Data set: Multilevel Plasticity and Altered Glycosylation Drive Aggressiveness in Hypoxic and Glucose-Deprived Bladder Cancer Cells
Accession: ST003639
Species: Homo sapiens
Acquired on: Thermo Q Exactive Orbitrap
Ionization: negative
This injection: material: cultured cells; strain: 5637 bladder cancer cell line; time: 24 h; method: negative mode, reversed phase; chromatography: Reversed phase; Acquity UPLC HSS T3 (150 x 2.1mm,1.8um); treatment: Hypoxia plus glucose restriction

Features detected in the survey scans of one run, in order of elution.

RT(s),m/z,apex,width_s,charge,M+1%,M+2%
461,129.091,5.9e4,130,-,-,-
461,112.978,5.6e4,5,-,-,-
461,161.948,4.9e4,9,-,-,-
462,138.859,1.4e5,177,-,-,-
462,338.920,1.3e5,184,-,-,-
462,852.579,5.9e4,17,-,-,-
462,163.872,5.4e4,8,-,-,-
462,204.967,4.7e4,9,-,-,-
463,263.166,1.4e5,7,-,-,-
463,112.988,6.6e4,14,-,-,-
463,192.929,6.5e4,111,-,-,-
463,438.858,5.8e4,5,-,-,-
463,405.865,5.2e4,18,-,-,-
465,271.229,4.1e5,20,1,18,-
465,181.853,6.1e4,52,-,-,-
465,173.957,5.5e4,18,-,-,-
465,154.900,4.8e4,17,-,-,-
466,187.854,8.4e4,29,-,-,-
466,315.834,8.3e4,107,-,-,-
466,195.874,5.6e4,24,-,-,-
466,717.530,5.3e4,95,-,-,-
466,193.950,4.9e4,13,-,-,-
467,180.840,3.6e5,178,-,-,-
467,220.853,2.1e5,182,-,-,-
467,144.102,1.8e5,7,-,-,-
467,219.846,1.5e5,200,-,-,-
467,502.296,1.3e5,9,-,-,-
467,746.516,1.0e5,114,-,-,-
467,127.880,9.1e4,132,-,-,-
467,240.856,7.3e4,36,-,-,-
467,193.959,5.9e4,37,-,-,-
467,451.863,5.5e4,11,-,-,-
469,602.325,1.4e5,5,-,-,-
469,188.093,1.3e5,7,-,-,-
469,329.271,1.1e5,5,-,-,-
469,426.360,1.0e5,5,-,-,-
469,146.024,6.1e4,130,-,-,-
469,171.020,5.4e4,7,-,-,-
469,126.904,5.3e4,69,-,-,-
469,256.237,4.8e4,11,-,-,-
470,557.323,2.0e5,7,-,-,-
470,530.304,1.2e5,5,-,-,-
470,387.878,6.4e4,54,-,-,-
471,178.843,4.5e5,194,-,-,-
471,158.846,4.2e5,100,-,-,-
471,322.888,5.5e4,26,-,-,-
471,142.014,4.8e4,29,-,-,-
471,465.821,4.5e4,11,-,-,-
471,157.023,4.5e4,8,-,-,-
473,152.902,2.3e5,204,-,-,-
473,171.871,1.5e5,105,-,-,-
473,210.992,5.8e4,12,-,-,-
473,146.971,5.2e4,23,-,-,-
474,257.213,9.6e4,8,-,-,-
474,255.197,9.0e4,53,-,-,-
474,160.849,4.7e4,28,-,-,-
474,162.846,4.6e4,7,-,-,-
475,502.861,5.4e4,9,-,-,-
475,226.918,5.1e4,16,-,-,-
475,146.923,5.0e4,16,-,-,-
477,117.018,5.0e4,25,-,-,-
477,408.948,4.3e4,16,-,-,-
478,178.840,2.5e5,175,-,-,-
478,338.896,1.1e5,112,-,-,-
478,883.538,8.2e4,157,-,-,-
479,295.229,2.5e5,5,-,-,-
479,180.923,1.1e5,134,-,-,-
479,174.894,5.1e4,15,-,-,-
479,281.249,5.0e4,25,-,-,-
481,221.843,1.0e5,161,-,-,-
481,174.949,7.8e4,8,-,-,-
481,478.331,6.7e4,20,-,-,-
482,182.985,2.2e5,20,-,-,-
482,716.526,1.2e5,108,-,-,-
482,187.873,5.7e4,33,-,-,-
482,294.983,4.4e4,12,-,-,-
482,162.831,4.1e4,16,-,-,-
483,166.833,2.1e5,114,-,-,-
483,317.831,7.7e4,65,-,-,-
483,165.836,5.7e4,46,-,-,-
483,422.885,4.3e4,13,-,-,-
485,269.213,5.4e5,19,1,18,-
485,163.839,1.7e5,103,-,-,-
485,243.161,1.7e5,5,-,-,-
485,182.921,8.5e4,124,-,-,-
485,146.971,5.9e4,60,-,-,-
485,194.956,5.7e4,59,-,-,-
485,131.035,5.3e4,17,-,-,-
486,161.842,2.9e5,95,-,-,-
486,185.154,2.0e5,8,-,-,-
486,438.301,1.9e5,7,-,-,-
486,315.114,1.8e5,5,-,-,-
486,182.837,6.8e4,107,-,-,-
486,374.986,5.3e4,50,-,-,-
486,764.523,4.5e4,13,-,-,-
487,306.940,4.5e4,21,-,-,-
487,117.020,4.2e4,9,-,-,-
489,169.874,2.0e5,85,-,-,-
489,154.014,5.5e4,185,-,-,-
489,173.045,4.4e4,9,-,-,-
490,207.837,1.5e5,53,-,-,-
490,174.949,8.1e4,16,-,-,-
490,208.954,4.2e4,28,-,-,-
491,343.229,4.6e5,7,1,28,-
491,159.869,2.2e5,106,-,-,-
491,583.339,1.6e5,8,-,-,-
491,556.319,1.2e5,7,-,-,-
491,167.937,5.8e4,63,-,-,-
491,745.556,4.6e4,11,-,-,-
491,263.877,4.5e4,9,-,-,-
491,249.905,4.4e4,33,-,-,-
493,524.337,2.3e5,11,-,-,-
493,205.840,1.8e5,50,-,-,-
493,722.517,1.6e5,116,-,-,-
493,526.353,1.6e5,8,-,-,-
493,125.883,1.3e5,72,-,-,-
493,215.869,5.3e4,40,-,-,-
493,112.980,5.1e4,21,-,-,-
494,748.528,7.9e4,113,-,-,-
494,257.213,5.4e4,16,-,-,-
494,752.537,5.2e4,103,-,-,-
494,173.957,4.8e4,83,-,-,-
494,243.956,4.4e4,25,-,-,-
495,313.142,1.6e5,5,-,-,-
495,528.311,1.2e5,5,-,-,-
495,766.544,5.6e4,70,-,-,-
495,353.896,4.4e4,8,-,-,-
497,203.846,1.3e5,133,-,-,-
497,934.538,5.5e4,39,-,-,-
498,295.131,3.8e5,5,-,-,-
498,255.823,3.1e5,53,-,-,-
498,259.817,1.1e5,62,-,-,-
498,182.980,9.6e4,63,-,-,-
498,209.834,5.0e4,23,-,-,-
498,168.030,4.5e4,13,-,-,-
498,118.040,4.1e4,9,-,-,-
499,197.808,1.6e5,31,-,-,-
499,195.811,1.3e5,35,-,-,-
499,209.870,8.0e4,85,-,-,-
499,199.805,6.8e4,32,-,-,-
499,130.957,5.2e4,92,-,-,-
500,246.887,1.2e5,191,-,-,-
500,272.960,4.7e4,27,-,-,-
502,257.820,3.1e5,57,-,-,-
502,247.171,1.1e5,25,-,-,-
502,723.521,8.0e4,123,-,-,-
502,174.964,6.9e4,32,-,-,-
503,249.150,9.4e4,9,-,-,-
503,878.595,6.0e4,85,-,-,-
503,764.524,4.6e4,9,-,-,-
503,90.027,4.3e4,21,-,-,-
504,291.161,9.4e4,5,-,-,-
504,174.949,6.5e4,21,-,-,-
504,276.925,4.8e4,54,-,-,-
504,193.959,4.2e4,13,-,-,-
504,311.224,4.2e4,7,-,-,-
506,159.845,2.2e5,48,-,-,-
506,474.965,9.5e4,12,-,-,-
506,218.877,4.5e4,68,-,-,-
507,345.245,5.0e5,5,-,-,-
507,462.301,1.8e5,8,-,-,-
507,171.888,7.8e4,116,-,-,-
507,169.928,7.3e4,95,-,-,-
507,319.192,5.5e4,20,-,-,-
507,818.593,5.4e4,76,-,-,-
507,211.098,4.5e4,87,-,-,-
508,277.145,5.5e5,8,1,20,-
508,201.849,3.2e5,156,-,-,-
508,321.244,9.9e4,9,-,-,-
508,183.102,5.9e4,111,-,-,-
508,125.024,4.3e4,11,-,-,-
508,287.082,4.2e4,19,-,-,-
510,132.995,8.8e4,87,-,-,-
510,200.905,5.8e4,84,-,-,-
510,747.522,4.7e4,15,-,-,-
510,200.062,4.3e4,19,-,-,-
511,833.612,6.2e4,102,-,-,-
511,171.019,4.4e4,8,-,-,-
511,127.039,4.3e4,119,-,-,-
513,235.171,1.4e5,5,-,-,-
513,148.970,1.2e5,135,-,-,-
513,117.020,5.6e4,21,-,-,-
513,183.015,5.3e4,24,-,-,-
513,257.176,4.9e4,12,-,-,-
513,155.071,4.3e4,87,-,-,-
514,297.244,2.8e5,23,1,21,-
514,277.182,1.3e5,13,-,-,-
514,182.997,8.9e4,79,-,-,-
514,146.971,6.9e4,67,-,-,-
515,146.961,4.0e5,26,1,17,-
515,173.926,2.1e5,31,-,-,-
515,166.993,2.0e5,187,-,-,-
515,114.001,6.7e4,146,-,-,-
515,291.197,4.5e4,5,-,-,-
515,79.956,4.1e4,13,-,-,-
517,132.991,5.1e5,188,-,-,-
517,129.991,4.6e5,104,1,10,-
517,198.908,1.6e5,150,-,-,-
517,171.947,1.4e5,56,-,-,-
517,177.903,9.8e4,40,-,-,-
517,182.980,9.4e4,25,-,-,-
517,315.041,6.6e4,13,-,-,-
517,101.060,6.0e4,101,-,-,-
517,182.963,5.5e4,23,-,-,-
517,861.556,4.5e4,46,-,-,-
517,112.972,4.2e4,15,-,-,-
518,119.946,3.9e5,131,-,-,-
518,163.897,1.6e5,38,-,-,-
518,184.992,6.0e4,167,-,-,-
518,224.856,5.0e4,56,-,-,-
518,165.894,5.0e4,36,-,-,-
518,117.018,4.9e4,83,-,-,-
518,103.976,4.8e4,54,-,-,-
518,116.930,4.8e4,11,-,-,-
519,112.987,1.2e5,31,-,-,-
519,130.994,8.6e4,15,-,-,-
519,243.197,7.0e4,9,-,-,-
522,197.963,3.8e5,69,-,-,-
522,743.546,6.7e4,87,-,-,-
523,828.580,1.3e5,121,1,60,-
523,832.609,1.2e5,130,-,-,-
523,779.565,1.1e5,167,-,-,-
523,719.537,9.5e4,104,-,-,-
523,700.531,7.7e4,100,-,-,-
523,790.600,6.1e4,137,-,-,-
523,222.856,6.0e4,62,-,-,-
523,257.177,5.4e4,24,-,-,-
523,788.584,5.2e4,84,-,-,-
523,210.984,5.1e4,133,-,-,-
525,749.583,1.5e5,118,1,44,-
525,885.553,1.3e5,152,1,51,-
525,112.998,9.2e4,62,-,-,-
525,854.595,7.7e4,131,1,53,-
526,329.129,5.5e5,7,-,-,-
526,830.595,3.0e5,153,1,55,-
526,790.563,1.7e5,119,1,44,-
526,346.119,1.5e5,7,-,-,-
526,267.159,1.4e5,5,-,-,-
526,742.542,1.4e5,107,-,-,-
526,313.152,1.4e5,5,-,-,-
526,318.070,9.7e4,5,-,-,-
526,328.099,8.2e4,5,-,-,-
526,397.117,8.1e4,5,-,-,-
526,145.923,6.6e4,45,-,-,-
526,293.177,4.2e4,98,-,-,-
527,144.923,5.2e5,47,-,-,-
527,802.564,4.4e5,153,-,-,-
527,750.532,3.3e5,181,1,45,-
527,205.160,1.1e5,8,-,-,-
527,744.557,7.8e4,98,-,-,-
527,89.399,4.8e4,112,-,-,-
527,131.988,4.6e4,55,-,-,-
529,480.311,2.5e5,5,-,-,-
529,182.985,2.5e5,11,-,-,-
529,261.150,1.2e5,5,-,-,-
529,261.187,9.2e4,24,-,-,-
529,816.581,9.1e4,103,-,-,-
529,257.213,8.8e4,8,-,-,-
529,826.563,7.0e4,114,-,-,-
529,762.568,6.1e4,114,-,-,-
529,311.224,5.7e4,9,-,-,-
529,872.566,5.6e4,96,-,-,-
529,130.996,4.1e4,16,-,-,-
530,347.173,2.2e5,5,-,-,-
530,104.953,4.9e4,110,-,-,-
530,720.540,4.6e4,80,-,-,-
533,168.030,4.7e4,117,-,-,-
534,181.989,2.2e5,55,-,-,-
534,568.364,8.9e4,5,-,-,-
535,295.229,4.2e5,18,1,19,-
535,211.947,9.2e4,70,-,-,-
535,101.980,8.8e4,53,-,-,-
537,136.062,2.3e5,134,-,-,-
537,130.997,4.3e4,20,-,-,-
537,183.015,4.3e4,8,-,-,-
537,130.050,4.2e4,80,-,-,-
538,299.260,2.6e5,9,1,19,-
538,229.970,2.0e5,46,-,-,-
538,213.996,9.4e4,41,-,-,-
538,182.930,7.3e4,65,-,-,-
538,748.517,6.9e4,22,-,-,-
538,168.002,5.5e4,61,-,-,-
540,264.161,1.1e5,26,-,-,-
540,158.028,5.9e4,49,-,-,-
541,121.943,1.4e5,119,-,-,-
541,852.579,6.7e4,117,-,-,-
541,807.589,6.3e4,103,-,-,-
541,812.584,5.9e4,99,-,-,-
541,270.216,4.8e4,15,-,-,-
542,174.002,2.7e5,53,-,-,-
542,249.150,2.0e5,7,-,-,-
542,182.981,9.9e4,35,-,-,-
542,283.229,5.4e4,81,-,-,-
542,119.925,4.2e4,48,-,-,-
544,258.151,1.4e5,7,-,-,-
544,112.980,5.6e4,8,-,-,-
544,291.161,5.4e4,49,-,-,-
545,109.051,4.7e5,132,-,-,-
545,134.046,8.0e4,187,-,-,-
546,146.961,1.7e5,19,-,-,-
546,112.991,8.4e4,11,-,-,-
546,103.972,7.9e4,89,-,-,-
548,263.202,9.9e4,7,-,-,-
548,282.063,8.7e4,41,-,-,-
548,130.999,4.3e4,7,-,-,-
549,183.004,1.3e5,15,-,-,-
549,146.976,6.5e4,11,-,-,-
550,182.975,1.4e5,11,-,-,-
550,112.978,1.1e5,11,-,-,-
550,146.955,8.4e4,10,-,-,-
552,803.567,2.2e5,153,-,-,-
552,333.221,1.3e5,14,-,-,-
552,225.186,1.2e5,12,-,-,-
552,183.000,6.6e4,10,-,-,-
552,146.974,4.9e4,10,-,-,-
552,185.082,4.9e4,159,-,-,-
553,118.917,5.7e5,56,-,-,-
553,568.364,4.6e5,8,1,31,-
553,297.244,4.0e5,29,1,18,-
553,243.900,2.9e5,140,-,-,-
553,213.186,2.0e5,11,-,-,-
553,585.354,1.1e5,7,-,-,-
553,558.335,5.8e4,7,-,-,-
553,190.843,4.7e4,61,-,-,-
554,245.895,1.0e5,172,-,-,-
554,377.274,7.6e4,115,-,-,-
554,251.133,4.4e4,15,-,-,-
556,216.881,8.8e4,61,-,-,-
556,157.011,6.8e4,109,-,-,-
556,737.539,6.3e4,131,-,-,-
556,176.874,6.3e4,34,-,-,-
556,192.840,5.6e4,53,-,-,-
557,146.962,1.1e5,10,-,-,-
559,182.068,2.7e5,130,-,-,-
559,748.572,2.0e5,138,-,-,-
559,257.213,5.1e4,22,-,-,-
559,120.056,4.2e4,92,-,-,-
560,171.831,5.3e5,60,-,-,-
560,182.985,2.2e5,46,-,-,-
560,182.980,1.1e5,81,-,-,-
560,358.974,9.9e4,261,-,-,-
560,271.192,6.5e4,5,-,-,-
560,360.971,6.4e4,73,-,-,-
560,774.532,6.1e4,138,-,-,-
561,257.820,5.2e5,22,-,-,-
561,356.977,6.4e4,165,-,-,-
561,213.880,5.7e4,33,-,-,-
561,303.234,4.9e4,20,-,-,-
561,198.851,4.2e4,60,-,-,-
563,255.823,4.9e5,22,-,-,-
563,173.829,1.2e5,61,-,-,-
563,201.906,1.2e5,73,-,-,-
563,222.830,4.5e4,33,-,-,-
563,270.216,4.2e4,8,-,-,-
564,259.817,1.7e5,22,-,-,-
564,817.584,4.5e4,102,-,-,-
565,392.935,7.0e4,46,-,-,-
565,394.932,6.3e4,52,-,-,-
565,224.827,4.8e4,29,-,-,-
565,146.971,4.3e4,18,-,-,-
567,271.229,3.6e5,7,-,-,-
567,154.868,6.8e4,37,-,-,-
567,198.808,5.1e4,35,-,-,-
567,196.811,4.6e4,25,-,-,-
567,219.846,4.3e4,16,-,-,-
569,193.815,1.1e5,29,-,-,-
569,112.987,9.4e4,19,-,-,-
569,116.931,6.1e4,12,-,-,-
571,747.569,4.3e5,144,-,-,-
571,275.166,1.3e5,16,-,-,-
572,155.865,3.6e5,41,-,-,-
572,466.333,1.2e5,8,1,32,-
572,293.141,4.2e4,75,-,-,-
574,529.282,5.4e5,5,1,34,-
574,201.802,2.2e5,29,-,-,-
574,157.862,5.8e4,42,-,-,-
574,173.045,4.1e4,119,-,-,-
575,156.865,5.8e4,54,-,-,-
576,447.277,1.6e5,4,-,-,-
576,406.950,9.9e4,31,-,-,-
576,408.948,7.6e4,42,-,-,-
576,404.953,5.5e4,35,-,-,-
579,370.992,5.5e4,148,-,-,-
580,106.040,4.9e4,119,-,-,-
582,160.935,1.9e5,80,-,-,-
582,109.040,5.0e4,107,-,-,-
582,92.024,4.4e4,114,-,-,-
582,218.103,4.1e4,89,-,-,-
583,369.206,2.1e5,4,-,-,-
584,182.997,7.8e4,39,-,-,-
584,374.987,6.0e4,102,-,-,-
584,118.899,5.2e4,52,-,-,-
586,423.277,1.8e5,4,-,-,-
586,372.989,9.3e4,80,-,-,-
586,159.939,5.2e4,87,-,-,-
587,239.202,1.3e5,11,-,-,-
587,281.249,7.1e4,141,-,-,-
589,251.202,1.6e5,7,-,-,-
590,125.899,5.7e4,15,-,-,-
590,576.334,4.1e4,7,-,-,-
